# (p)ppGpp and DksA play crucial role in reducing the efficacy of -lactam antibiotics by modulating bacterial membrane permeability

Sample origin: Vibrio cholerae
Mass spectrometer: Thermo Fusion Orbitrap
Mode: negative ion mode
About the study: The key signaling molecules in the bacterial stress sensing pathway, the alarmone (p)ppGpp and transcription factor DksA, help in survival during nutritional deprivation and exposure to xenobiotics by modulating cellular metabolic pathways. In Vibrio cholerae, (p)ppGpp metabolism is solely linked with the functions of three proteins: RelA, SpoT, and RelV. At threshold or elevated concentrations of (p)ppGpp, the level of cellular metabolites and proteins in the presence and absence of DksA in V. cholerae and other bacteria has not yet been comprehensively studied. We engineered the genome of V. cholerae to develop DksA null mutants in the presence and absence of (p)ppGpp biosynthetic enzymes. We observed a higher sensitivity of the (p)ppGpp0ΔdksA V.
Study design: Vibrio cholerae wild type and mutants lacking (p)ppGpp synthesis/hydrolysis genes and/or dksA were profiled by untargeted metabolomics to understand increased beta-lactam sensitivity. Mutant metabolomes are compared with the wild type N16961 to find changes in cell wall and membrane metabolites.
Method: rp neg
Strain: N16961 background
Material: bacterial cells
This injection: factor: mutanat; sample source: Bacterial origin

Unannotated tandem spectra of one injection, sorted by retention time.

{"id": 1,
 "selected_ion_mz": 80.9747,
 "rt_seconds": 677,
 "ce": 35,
 "mz": [78.863, 77.461, 73.224, 66.363, 54.037],
 "intensity": [100, 88, 88, 82, 89]}

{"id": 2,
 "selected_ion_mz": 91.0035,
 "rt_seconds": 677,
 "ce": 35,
 "mz": [83.909, 59.689, 59.580, 57.300, 56.850],
 "intensity": [93, 100, 94, 91, 84]}

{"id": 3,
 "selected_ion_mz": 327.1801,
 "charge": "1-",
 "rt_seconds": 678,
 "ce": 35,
 "mz": [327.181, 263.152, 242.986, 200.031, 199.024, 186.025, 186.016, 185.017, 185.008, 184.015, 183.012],
 "intensity": [100, 1, 6, 2, 1, 2, 14, 6, 49, 14, 11]}

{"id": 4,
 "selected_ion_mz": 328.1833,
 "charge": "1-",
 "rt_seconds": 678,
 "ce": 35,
 "mz": [328.182, 250.089, 186.011, 185.008, 112.985, 62.923],
 "intensity": [100, 4, 15, 22, 4, 4]}

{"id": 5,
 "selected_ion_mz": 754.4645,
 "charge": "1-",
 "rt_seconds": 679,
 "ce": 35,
 "mz": [687.479, 686.476, 450.263, 281.249, 254.221, 253.217, 225.186, 196.038, 78.959],
 "intensity": [3, 32, 2, 3, 3, 100, 10, 2, 2]}

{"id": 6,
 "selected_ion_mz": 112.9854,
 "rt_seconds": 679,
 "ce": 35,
 "mz": [112.985, 68.995],
 "intensity": [2, 100]}

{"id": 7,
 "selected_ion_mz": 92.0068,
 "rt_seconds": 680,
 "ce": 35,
 "mz": [75.797, 70.582, 62.308, 59.901, 57.371, 54.427, 51.929, 50.726],
 "intensity": [81, 87, 100, 87, 83, 90, 97, 94]}

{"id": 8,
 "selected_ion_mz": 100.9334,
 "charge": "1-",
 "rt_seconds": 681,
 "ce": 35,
 "mz": [90.063, 88.720, 88.100, 87.303, 77.583, 76.858, 66.992, 50.286],
 "intensity": [95, 96, 87, 88, 87, 100, 96, 82]}

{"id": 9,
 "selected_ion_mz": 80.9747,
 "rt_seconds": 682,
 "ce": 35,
 "mz": [71.709, 68.499, 65.527, 65.040, 61.074, 57.560],
 "intensity": [91, 96, 93, 100, 89, 98]}

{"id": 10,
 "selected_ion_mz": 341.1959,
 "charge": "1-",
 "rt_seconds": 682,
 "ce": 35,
 "mz": [341.197, 304.250, 279.269, 236.995, 216.989, 208.011, 199.023, 185.008, 184.015, 183.012, 183.004, 155.122, 150.009, 139.973, 108.915, 75.882, 68.016, 52.911],
 "intensity": [100, 2, 2, 8, 15, 2, 6, 39, 13, 11, 2, 2, 3, 2, 2, 2, 2, 2]}

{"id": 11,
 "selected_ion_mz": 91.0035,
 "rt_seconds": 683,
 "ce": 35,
 "mz": [59.596, 55.056, 51.778],
 "intensity": [90, 100, 96]}

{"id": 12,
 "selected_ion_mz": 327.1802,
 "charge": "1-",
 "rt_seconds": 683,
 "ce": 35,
 "mz": [327.181, 242.986, 223.037, 193.957, 186.015, 185.017, 185.008, 184.015, 183.012, 158.115, 122.148, 97.099, 80.985, 61.988],
 "intensity": [100, 12, 2, 2, 7, 8, 43, 12, 10, 2, 2, 2, 2, 2]}
